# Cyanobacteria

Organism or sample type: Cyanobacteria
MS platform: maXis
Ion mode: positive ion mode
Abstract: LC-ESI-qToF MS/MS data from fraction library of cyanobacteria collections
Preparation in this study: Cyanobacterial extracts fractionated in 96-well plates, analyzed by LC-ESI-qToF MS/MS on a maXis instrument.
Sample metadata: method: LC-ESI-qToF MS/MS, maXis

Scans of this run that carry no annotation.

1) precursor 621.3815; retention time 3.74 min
Mass|Int.
139.818|61
170.154|57
257.190|69
293.161|57
380.845|55
407.219|64
437.194|64
446.748|58
462.971|55
478.299|58
497.203|59
573.140|89
618.577|57
621.381|1000

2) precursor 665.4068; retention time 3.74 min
Mass|Int.
173.142|43
305.130|39
306.170|43
367.143|40
414.012|49
423.171|46
439.206|36
465.496|37
471.020|36
504.171|35
507.276|35
553.095|44
663.384|52
665.410|1000

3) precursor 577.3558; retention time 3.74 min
Mass|Int.
114.126|122
144.136|58
149.060|54
168.102|55
186.157|60
295.197|79
311.234|58
319.921|49
358.973|54
399.135|52
438.235|49
515.266|52
575.341|77
577.355|1000

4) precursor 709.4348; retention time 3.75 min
Mass|Int.
227.141|54
393.147|58
402.833|54
431.211|58
437.193|79
444.312|65
455.171|57
539.192|62
585.292|56
588.492|63
627.776|54
629.248|58
676.513|52
709.434|1000

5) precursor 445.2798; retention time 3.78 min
Mass|Int.
165.058|91
166.208|91
203.105|88
211.102|103
227.173|75
227.221|69
240.104|70
249.930|74
281.128|70
325.047|77
363.070|78
364.280|82
413.193|74
445.279|1000

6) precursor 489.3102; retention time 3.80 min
Mass|Int.
134.099|43
181.085|80
232.051|43
278.137|224
291.132|46
300.010|46
305.139|49
315.020|43
331.906|43
415.112|43
420.986|45
432.280|43
487.311|83
489.310|1000

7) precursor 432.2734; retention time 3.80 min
Mass|Int.
207.060|51
248.202|60
255.017|56
282.142|66
312.113|70
313.256|57
315.165|61
335.034|52
355.091|52
386.197|59
394.050|52
425.280|60
430.136|51
432.271|1000

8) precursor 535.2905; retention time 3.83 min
Mass|Int.
116.084|83
203.048|92
242.915|90
311.235|140
332.095|87
335.158|158
383.181|96
426.841|101
481.200|107
498.383|122
506.804|88
516.042|85
533.327|506
535.289|1000

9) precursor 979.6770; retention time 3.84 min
Mass|Int.
384.237|78
405.231|59
432.291|81
501.331|1000
502.332|236
503.338|159
509.051|58
514.123|80
515.220|74
535.274|61
542.276|65
566.766|58
634.844|62
864.353|68

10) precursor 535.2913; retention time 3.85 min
Mass|Int.
205.086|60
238.123|65
249.126|53
263.126|55
307.131|53
348.865|62
453.188|54
460.208|69
468.879|62
532.393|92
532.778|64
533.271|84
533.327|396
535.288|1000

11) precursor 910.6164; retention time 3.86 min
Mass|Int.
207.064|39
224.930|40
432.269|119
433.278|68
489.309|42
499.323|76
501.331|1000
502.335|256
504.370|54
536.292|41
565.119|41
609.292|40
656.528|43
762.372|43

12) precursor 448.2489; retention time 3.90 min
Mass|Int.
158.995|47
161.132|49
167.109|46
214.917|47
233.779|45
248.199|50
268.113|52
289.048|47
302.216|49
304.284|48
320.239|77
361.164|53
431.977|47
448.246|1000
